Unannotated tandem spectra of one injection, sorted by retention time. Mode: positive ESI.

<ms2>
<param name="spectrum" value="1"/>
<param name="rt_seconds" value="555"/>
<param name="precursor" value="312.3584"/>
<x>107.9662 213.0208 228.1217 245.1038 252.1130 268.2588 310.3039</x>
<abundance>540 477 999 468 738 423 765</abundance>
</ms2>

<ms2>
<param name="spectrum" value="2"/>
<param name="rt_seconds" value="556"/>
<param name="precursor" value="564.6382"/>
<x>98.9843 133.0848 193.1497 228.1162 258.1804 269.0906 270.3131 274.8010 281.2437 281.3007 282.2802 294.3180 298.3487 302.1447 303.1338 309.3287 310.3094 311.2283 311.2580 322.0098 327.3372 373.8448 403.9817 413.3718 520.9863 547.3974 562.6195 564.6416</x>
<abundance>96 78 56 177 122 50 52 58 56 83 108 62 166 61 124 86 208 81 79 65 110 62 68 63 105 76 159 999</abundance>
</ms2>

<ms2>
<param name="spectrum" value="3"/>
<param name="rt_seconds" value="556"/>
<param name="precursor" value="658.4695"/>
<x>81.0305 82.0348 115.1122 117.0923 173.1525 174.1518 175.1319 185.1420 214.1504 228.1196 229.1252 231.1942 233.1699 243.1751 255.1619 272.1927 290.2378 330.2313 347.2899 349.1853 371.2437 372.2527 427.2985 430.2821 503.3533 543.3857 544.3962 654.5244</x>
<abundance>93 98 630 193 999 74 90 90 228 461 102 294 101 233 73 204 94 82 218 71 103 81 190 126 77 281 77 81</abundance>
</ms2>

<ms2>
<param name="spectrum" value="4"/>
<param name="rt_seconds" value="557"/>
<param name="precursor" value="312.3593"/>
<x>101.0214 186.0985 208.8812 228.1182 229.1271 293.1925 310.3147 312.3589</x>
<abundance>107 142 89 352 161 107 103 999</abundance>
</ms2>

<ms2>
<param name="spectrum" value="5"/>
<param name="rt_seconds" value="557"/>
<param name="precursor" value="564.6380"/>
<x>98.9875 119.9535 206.1378 209.1161 228.1172 230.8262 281.2886 282.2825 285.2152 296.3291 299.3019 305.1413 309.3208 310.3465 311.3060 322.0107 356.0657 357.0151 358.0125 395.0035 426.9355 504.4144 506.3908 520.2949 561.4489 562.5757 562.6291 564.6404</x>
<abundance>48 47 37 52 113 46 45 74 77 21 31 33 113 57 24 69 48 28 24 36 23 28 43 34 48 48 127 999</abundance>
</ms2>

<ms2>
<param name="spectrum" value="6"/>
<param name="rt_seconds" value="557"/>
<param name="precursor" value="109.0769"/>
<x>109.0769</x>
<abundance>999</abundance>
</ms2>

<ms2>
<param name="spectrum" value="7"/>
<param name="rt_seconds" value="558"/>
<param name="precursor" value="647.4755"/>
<x>81.0279 115.0787 115.1098 116.1130 117.0945 157.1210 173.1521 175.1324 223.8871 228.1169 233.1747 233.1992 234.1785 291.2198 292.2152 332.2246 348.2441 349.2628 357.2024 381.9955 407.2992 409.8060 425.2814 430.2198 444.0786 581.4024 644.5893 647.4677</x>
<abundance>119 126 397 146 646 108 999 436 96 433 106 126 459 252 97 119 157 217 94 128 289 111 94 102 103 132 149 204</abundance>
</ms2>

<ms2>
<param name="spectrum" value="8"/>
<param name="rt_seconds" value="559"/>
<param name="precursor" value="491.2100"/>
<x>151.0271 185.1511 210.1193 216.0397 226.1117 228.1191 228.2047 229.1236 230.1235 239.1189 247.2362 265.1112 268.2993 286.0796 287.0845 287.1564 288.0676 364.9868 440.3790 491.2083</x>
<abundance>63 60 57 59 66 999 60 54 48 44 39 41 82 834 64 49 192 39 61 58</abundance>
</ms2>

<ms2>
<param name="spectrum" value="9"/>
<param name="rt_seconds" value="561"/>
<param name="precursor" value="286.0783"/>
<x>80.9485 215.8932 228.1192 229.1272 283.0321 284.3264</x>
<abundance>50 42 999 141 33 64</abundance>
</ms2>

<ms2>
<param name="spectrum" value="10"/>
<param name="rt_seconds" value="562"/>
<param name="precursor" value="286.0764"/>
<x>80.9477 208.2167 228.1187 229.1223 229.1633 230.1244 238.8797 261.8915 286.0795</x>
<abundance>137 45 999 41 33 35 34 54 106</abundance>
</ms2>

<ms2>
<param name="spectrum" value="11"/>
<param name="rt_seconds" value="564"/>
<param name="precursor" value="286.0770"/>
<x>82.9431 215.8640 215.8923 220.8686 227.1012 228.1189 229.1242 230.8623 235.0582 245.8784 284.2932 286.0768</x>
<abundance>62 68 41 53 52 999 174 53 70 48 46 148</abundance>
</ms2>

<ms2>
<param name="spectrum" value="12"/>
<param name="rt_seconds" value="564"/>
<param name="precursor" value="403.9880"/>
<x>219.0873 228.1165 361.0399 385.3091</x>
<abundance>304 999 187 109</abundance>
</ms2>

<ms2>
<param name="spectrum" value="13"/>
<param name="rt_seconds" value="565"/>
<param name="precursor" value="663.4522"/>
<x>175.1286 228.1206 251.0545 265.2076 273.3241 309.2692 327.0690 327.3363 328.0806 383.1390 419.2247 422.1754 439.2018 440.1985 456.0353 495.2581 496.2567 501.3760 512.4181 551.3255 552.3253 607.3931 608.3893 609.3904 647.5485 647.7731 661.4449 663.4441</x>
<abundance>78 135 101 64 85 72 93 68 161 162 74 80 538 88 68 999 260 70 64 222 123 399 296 77 107 90 157 905</abundance>
</ms2>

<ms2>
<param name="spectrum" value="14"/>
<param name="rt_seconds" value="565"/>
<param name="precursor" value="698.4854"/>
<x>101.0940 115.1115 173.1502 175.1212 206.1377 225.1559 228.1190 262.2526 272.1965 272.8889 309.2159 311.2478 312.2280 327.2127 389.2614 410.0341 430.2631 493.3419 501.3376 544.4061 581.4454 661.4374 695.0231 696.0123 696.5049 698.4807</x>
<abundance>40 15 28 23 17 16 46 15 19 21 16 16 19 19 16 15 26 33 25 15 14 25 20 80 63 999</abundance>
</ms2>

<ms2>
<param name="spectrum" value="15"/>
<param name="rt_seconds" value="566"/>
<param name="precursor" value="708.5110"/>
<x>117.0880 131.1152 217.2184 229.1976 244.1600 249.2012 266.3235 286.0786 327.0779 349.2629 383.1385 396.7893 439.2038 440.2072 469.3422 495.2575 496.2630 551.3338 552.3234 607.3857 608.3879 663.4556 664.4568 688.4791 699.9543 705.4849 706.9583 708.5111</x>
<abundance>187 197 141 173 129 209 155 245 165 143 380 141 876 422 129 599 368 398 519 207 290 679 505 129 133 135 201 999</abundance>
</ms2>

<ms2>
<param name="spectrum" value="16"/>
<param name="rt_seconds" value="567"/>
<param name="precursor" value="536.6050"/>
<x>170.1890 228.1161 228.7917 229.7958 233.7890 266.8106 274.8124 281.2916 282.2749 286.0297 286.0811 311.1218 318.7861 319.0842 336.0648 350.0207 363.7755 453.7891 454.1537 489.8093 494.8344 496.8140 498.3370 507.8322 517.1367 533.3826 534.1937 536.6082</x>
<abundance>107 122 86 110 90 89 118 80 185 76 83 95 112 95 101 112 125 265 73 78 72 86 110 80 151 82 101 999</abundance>
</ms2>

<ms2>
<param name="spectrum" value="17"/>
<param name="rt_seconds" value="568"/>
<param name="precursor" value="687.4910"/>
<x>115.0761 115.1104 117.0912 118.0947 173.1534 174.1537 185.1341 206.1337 214.1559 228.1183 231.1961 232.1964 233.1751 234.1820 243.1757 272.2021 289.2455 291.2181 301.2169 301.7183 347.2782 369.2608 445.3177 481.3964 545.3741 684.4526 685.4386 685.5085</x>
<abundance>144 941 361 158 816 130 143 139 421 151 398 137 141 135 246 140 135 195 128 166 253 146 146 139 139 137 999 129</abundance>
</ms2>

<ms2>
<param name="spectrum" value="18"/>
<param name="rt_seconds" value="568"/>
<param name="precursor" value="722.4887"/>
<x>228.1237 229.1270 243.1643 283.0429 291.2085 299.1562 333.1912 350.0290 383.1406 463.1449 495.2670 496.2582 517.0539 551.3268 564.1047 577.3628 607.3915 609.4026 647.9248 663.4563 664.4561 664.5165 674.6373 685.4305 686.4384 701.5864 719.1687 719.4731</x>
<abundance>293 207 165 190 165 162 172 303 285 157 463 249 219 172 153 157 312 160 253 999 591 160 244 288 165 190 271 261</abundance>
</ms2>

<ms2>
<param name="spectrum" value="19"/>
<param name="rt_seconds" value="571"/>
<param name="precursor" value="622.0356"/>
<x>181.9609 183.0611 228.1204 230.9235 244.9176 263.0986 269.9344 286.9387 290.1773 301.2708 330.9585 331.9226 332.9548 333.0182 373.9981 377.9682 393.9669 411.3546 433.2760 475.9849 497.9991 539.9417 540.0109 558.0264 560.1119 579.5395 586.0856 619.3923</x>
<abundance>695 571 533 695 723 495 990 647 533 761 771 533 495 733 818 580 771 571 542 657 571 628 999 790 828 561 542 733</abundance>
</ms2>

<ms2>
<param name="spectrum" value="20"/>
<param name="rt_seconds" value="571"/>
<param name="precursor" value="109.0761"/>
<x>109.0754 109.0969 109.2204 109.2378 109.2670 109.3690</x>
<abundance>999 390 30 112 66 49</abundance>
</ms2>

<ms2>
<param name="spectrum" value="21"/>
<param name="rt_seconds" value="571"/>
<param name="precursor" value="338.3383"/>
<x>175.9760 198.1836 208.0118 251.2348 256.2618 256.9760 258.9003 278.1800 297.9859 298.0391 303.2999 321.3243 322.7841 323.3262 338.3368</x>
<abundance>82 82 89 105 113 89 88 65 111 62 76 94 36 135 999</abundance>
</ms2>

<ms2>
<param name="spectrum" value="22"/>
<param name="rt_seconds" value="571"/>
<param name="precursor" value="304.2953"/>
<x>101.0677 206.1413 260.0539 302.0220</x>
<abundance>970 784 999 999</abundance>
</ms2>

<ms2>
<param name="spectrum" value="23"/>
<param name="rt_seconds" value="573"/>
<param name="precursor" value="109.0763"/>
<x>109.0762</x>
<abundance>999</abundance>
</ms2>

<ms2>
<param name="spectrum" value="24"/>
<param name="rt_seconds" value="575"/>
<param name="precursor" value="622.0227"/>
<x>173.0895 227.9346 228.1193 229.1266 229.9260 271.9300 280.2685 296.2935 311.0163 320.0258 322.0128 333.9557 339.2846 341.9911 344.0028 367.3202 374.0088 413.9659 420.9077 429.2771 432.0085 455.9802 502.8630 549.1012 576.3004 587.3804 619.3632 622.0259</x>
<abundance>99 127 260 290 142 93 98 118 144 108 99 118 65 84 106 93 89 101 87 125 165 99 99 79 84 69 96 999</abundance>
</ms2>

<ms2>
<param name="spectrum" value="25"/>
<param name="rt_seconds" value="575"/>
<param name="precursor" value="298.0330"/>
<x>180.2281 204.0215 212.1432 216.9613 228.1198 233.9592 238.9002 254.2760 262.0067 281.1452 296.0203 296.3044 298.0335</x>
<abundance>54 322 297 330 309 234 309 255 368 263 519 343 999</abundance>
</ms2>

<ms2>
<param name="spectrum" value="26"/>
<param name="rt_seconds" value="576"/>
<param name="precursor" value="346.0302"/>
<x>207.1447 228.1226 229.1199 234.9702 243.0279 301.0579 344.2382</x>
<abundance>97 999 381 110 85 100 139</abundance>
</ms2>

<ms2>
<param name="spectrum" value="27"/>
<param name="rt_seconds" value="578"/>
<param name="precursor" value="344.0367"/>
<x>141.9950 163.1228 228.1172 229.1185 262.0342 298.1650 302.0332 341.0536 342.2614 342.2925</x>
<abundance>187 187 999 174 143 135 280 135 197 138</abundance>
</ms2>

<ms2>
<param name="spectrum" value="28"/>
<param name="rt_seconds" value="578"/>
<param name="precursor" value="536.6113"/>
<x>123.0688 133.9327 172.8581 182.8631 200.8586 212.0592 229.1133 271.8008 281.2969 282.2767 283.2932 284.3309 318.7841 319.8034 363.7874 379.9728 381.7859 392.2799 407.9875 451.7940 471.8096 477.2887 489.8143 497.3118 498.8570 499.8812 534.4684 536.6072</x>
<abundance>93 77 61 65 113 150 109 137 67 587 163 100 175 112 71 97 58 100 61 97 71 81 109 74 79 125 58 999</abundance>
</ms2>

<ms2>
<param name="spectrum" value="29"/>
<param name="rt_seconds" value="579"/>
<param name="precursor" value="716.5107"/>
<x>99.0817 101.0975 115.1104 117.0899 157.1244 173.1545 174.1519 212.1753 214.1506 228.1199 231.1930 233.1725 243.1694 249.2066 272.1913 289.2353 298.7375 371.2505 406.3214 445.0934 476.3292 485.3586 487.3253 512.0874 587.5654 604.4035 677.4633 713.4783</x>
<abundance>355 330 697 433 195 999 209 243 220 316 644 350 174 170 566 202 259 227 268 183 254 275 433 181 197 172 275 266</abundance>
</ms2>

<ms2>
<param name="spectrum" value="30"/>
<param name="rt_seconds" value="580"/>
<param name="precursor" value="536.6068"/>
<x>218.8609 228.1252 229.1143 246.7992 247.8118 257.9672 274.8054 275.1223 281.0548 281.2919 282.2798 299.2962 300.3187 329.0447 329.1587 333.1257 362.2082 369.2145 397.7953 423.1632 489.2764 491.0100 494.7952 499.8501 508.3629 519.5266 521.3046 536.6068</x>
<abundance>109 152 100 106 103 118 101 149 121 136 391 152 129 129 127 93 101 127 173 120 121 120 110 97 139 109 100 999</abundance>
</ms2>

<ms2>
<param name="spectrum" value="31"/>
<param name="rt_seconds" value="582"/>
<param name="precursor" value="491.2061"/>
<x>100.1015 101.0945 183.2081 205.8756 228.1202 229.1199 286.0775 286.1148 287.0792 288.0717 303.9482 307.1078 348.7000 377.9699 397.8078 408.1021 445.9580 451.3506 463.7931 471.7933 489.2837</x>
<abundance>87 72 62 44 999 305 904 123 166 122 47 45 72 43 65 57 46 78 32 65 69</abundance>
</ms2>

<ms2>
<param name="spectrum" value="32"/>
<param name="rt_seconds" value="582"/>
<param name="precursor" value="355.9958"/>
<x>190.8997 226.1108 228.1196 228.2826 229.1223 230.1232 296.2575 298.0177 304.0229 318.0677 320.0160 322.0132 354.1501 354.4123</x>
<abundance>120 93 999 33 298 49 125 109 91 127 261 202 84 160</abundance>
</ms2>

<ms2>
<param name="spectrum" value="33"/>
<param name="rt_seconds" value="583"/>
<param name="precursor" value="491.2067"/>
<x>82.9914 149.0398 228.1177 229.1204 269.1442 271.1566 286.0802 287.0780 288.0747 288.0920 293.1895 298.0263 298.3392 303.0576 361.1171 361.9637 371.1316 408.9479 413.3304 443.9293 451.0907 457.3383</x>
<abundance>100 86 986 135 115 55 999 46 109 95 81 123 61 43 49 65 73 81 70 55 48 94</abundance>
</ms2>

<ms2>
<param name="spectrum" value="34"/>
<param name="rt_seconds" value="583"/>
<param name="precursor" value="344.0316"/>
<x>228.1192 229.1210 243.8914 268.0451 301.0319 302.1552 321.9933 323.2992 328.0692</x>
<abundance>999 102 81 57 152 124 93 59 46</abundance>
</ms2>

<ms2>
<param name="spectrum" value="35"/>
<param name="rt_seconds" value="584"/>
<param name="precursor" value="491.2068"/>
<x>80.9459 228.1179 230.0861 230.1223 286.0772 286.1435 287.0832 288.0723 330.0968 404.9853 410.9275 410.9826 412.2027 414.8071 420.9861 449.7928 451.3073 471.7941 475.0500 485.9070 489.3259</x>
<abundance>61 855 34 32 999 34 92 193 33 36 37 50 48 46 31 38 50 66 55 41 49</abundance>
</ms2>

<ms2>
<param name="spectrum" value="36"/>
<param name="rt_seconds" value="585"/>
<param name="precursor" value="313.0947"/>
<x>225.0403 228.1217 255.1506 256.1620 274.0333 294.2334 311.3072</x>
<abundance>540 999 513 655 513 290 216</abundance>
</ms2>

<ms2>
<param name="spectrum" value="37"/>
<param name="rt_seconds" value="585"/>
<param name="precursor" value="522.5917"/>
<x>101.0671 161.0188 183.2156 217.7841 228.1197 235.7883 261.0626 268.2911 270.3101 298.3409 299.3454 314.9265 315.1833 319.0385 321.0166 354.1176 354.9567 460.9917 480.3235 481.3409 483.0034 489.1497 519.5714 520.1777 522.5934</x>
<abundance>54 77 112 31 378 23 84 48 66 38 57 49 85 54 94 77 105 63 88 39 48 36 75 66 999</abundance>
</ms2>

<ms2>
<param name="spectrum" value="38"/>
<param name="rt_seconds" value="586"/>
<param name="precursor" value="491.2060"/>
<x>81.0297 124.0904 148.0344 199.0256 227.9175 228.1193 229.1164 269.1495 280.0447 286.0786 286.9787 287.0878 288.0719 299.2858 343.9970 349.2445 379.8011 448.0569 451.7741 489.3615</x>
<abundance>67 42 49 38 46 951 59 47 33 999 39 121 262 40 40 49 36 30 32 38</abundance>
</ms2>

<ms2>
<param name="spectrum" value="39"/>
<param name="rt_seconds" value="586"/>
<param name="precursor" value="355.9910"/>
<x>185.9665 189.9520 207.1221 228.1218 231.1194 265.1054 281.2430 309.1195 312.1693 317.9977 354.2527</x>
<abundance>77 113 141 999 141 149 104 92 119 96 149</abundance>
</ms2>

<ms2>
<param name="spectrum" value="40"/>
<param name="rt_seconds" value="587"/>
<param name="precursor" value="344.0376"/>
<x>140.0829 174.9667 206.2211 228.1227 229.1271 262.0379 279.9000 297.2171 301.1816 303.8872 322.1832 342.2627 342.4033</x>
<abundance>92 122 46 999 58 95 91 73 41 71 108 58 80</abundance>
</ms2>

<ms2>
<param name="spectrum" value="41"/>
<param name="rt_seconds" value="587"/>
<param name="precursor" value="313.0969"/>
<x>156.0738 228.1026 228.1249 229.1191 255.1468 271.2718 295.1149 309.6963 311.3064</x>
<abundance>287 364 999 364 230 128 328 205 184</abundance>
</ms2>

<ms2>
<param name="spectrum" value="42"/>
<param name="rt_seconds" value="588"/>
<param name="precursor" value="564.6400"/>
<x>198.9767 228.1214 234.0289 244.0900 254.2818 282.2809 298.3404 299.3300 310.3169 312.3632 320.0150 346.0066 357.9932 360.9877 367.0073 372.0861 430.2881 465.1233 473.3990 496.3860 513.3182 527.2845 538.9836 562.1090 562.3769 562.6014 562.6706 564.6413</x>
<abundance>44 132 34 50 53 61 26 35 107 40 65 26 45 52 39 44 61 36 35 56 29 40 27 46 41 60 26 999</abundance>
</ms2>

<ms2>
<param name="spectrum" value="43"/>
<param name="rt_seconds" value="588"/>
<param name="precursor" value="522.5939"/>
<x>127.1454 165.0390 223.0622 228.1215 249.0742 270.3137 319.0851 320.0229 330.8152 341.9968 372.1662 415.0739 437.9512 466.1223 467.6767 489.1550 489.5946 520.5692 522.5939</x>
<abundance>114 64 57 409 78 88 89 112 66 124 36 58 74 29 21 65 30 32 999</abundance>
</ms2>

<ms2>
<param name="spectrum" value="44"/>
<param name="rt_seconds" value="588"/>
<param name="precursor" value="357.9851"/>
<x>153.0666 181.1249 213.1481 215.0623 226.0997 228.1193 228.1496 229.1670 230.2596 231.0201 238.9241 298.0473 298.1981 298.2963 304.0417 320.0135 323.1561 338.0250 341.2306</x>
<abundance>195 160 111 189 256 999 274 87 70 67 79 201 189 105 227 548 143 213 195</abundance>
</ms2>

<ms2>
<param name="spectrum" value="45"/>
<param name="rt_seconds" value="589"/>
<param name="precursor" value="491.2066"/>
<x>80.9451 98.9823 170.0274 190.0021 228.1183 229.1253 250.9290 267.2711 270.3111 283.0741 283.8388 286.0797 288.0707 288.1099 298.1183 327.1192 379.1900 417.2465 425.9669 428.1284 430.7609 450.9912 489.3297 489.3593</x>
<abundance>44 61 61 53 999 123 82 47 72 39 31 805 300 38 63 31 92 45 35 35 46 44 61 62</abundance>
</ms2>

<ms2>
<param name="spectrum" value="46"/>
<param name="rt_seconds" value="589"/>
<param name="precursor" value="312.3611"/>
<x>144.9821 160.0262 197.0969 228.1201 228.2047 229.1216 231.8542 252.1348 254.1474 310.3085 312.3604</x>
<abundance>69 70 91 189 21 116 82 42 71 99 999</abundance>
</ms2>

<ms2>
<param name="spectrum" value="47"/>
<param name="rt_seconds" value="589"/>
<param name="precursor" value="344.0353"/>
<x>80.9485 130.9650 226.1265 228.1201 228.1692 229.1115 284.1808 297.2542 318.8807</x>
<abundance>204 131 56 999 74 102 87 56 52</abundance>
</ms2>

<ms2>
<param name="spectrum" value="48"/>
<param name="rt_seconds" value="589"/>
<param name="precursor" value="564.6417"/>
<x>117.0874 228.1180 282.2802 282.8394 298.3415 310.3018 312.3636 327.3826 357.9808 375.8488 432.8661 445.8995 483.9604 507.0313 521.0129 547.2932 562.5791 562.6214 563.0168 564.6414</x>
<abundance>56 338 39 22 77 47 85 50 51 32 28 40 45 33 28 22 122 106 38 999</abundance>
</ms2>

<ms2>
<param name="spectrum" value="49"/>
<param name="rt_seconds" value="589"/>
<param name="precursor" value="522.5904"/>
<x>222.1719 228.1210 277.0434 317.1268 327.9883 394.2195 440.8254 443.3347 456.1964 460.9455 469.2942 489.1842 520.3624 520.5787 522.5927</x>
<abundance>46 64 72 87 54 136 71 93 93 75 51 71 52 66 999</abundance>
</ms2>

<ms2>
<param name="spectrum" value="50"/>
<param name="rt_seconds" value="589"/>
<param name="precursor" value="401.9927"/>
<x>80.9470 88.0734 99.0521 121.9718 179.0181 190.9621 228.1209 300.0268 363.2251 400.3713</x>
<abundance>156 172 40 184 202 149 999 245 161 154</abundance>
</ms2>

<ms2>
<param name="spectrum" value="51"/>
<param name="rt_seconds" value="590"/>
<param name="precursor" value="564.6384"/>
<x>80.9479 130.1524 228.1172 279.0447 294.1735 298.3520 305.9863 309.3379 310.3382 311.1242 320.0170 330.8365 357.0236 358.0001 359.0089 360.0081 361.9843 399.0286 402.8820 490.1990 520.0304 520.8290 526.1823 532.2008 546.4055 562.3899 562.6280 564.6402</x>
<abundance>39 57 168 36 55 38 38 46 32 57 43 33 50 35 55 61 51 29 34 92 41 36 38 40 51 55 87 999</abundance>
</ms2>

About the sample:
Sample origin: Homo sapiens
MS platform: maXis
Preparation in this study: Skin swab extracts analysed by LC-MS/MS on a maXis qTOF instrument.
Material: skin swab extract
Study: skin swabs
Accession: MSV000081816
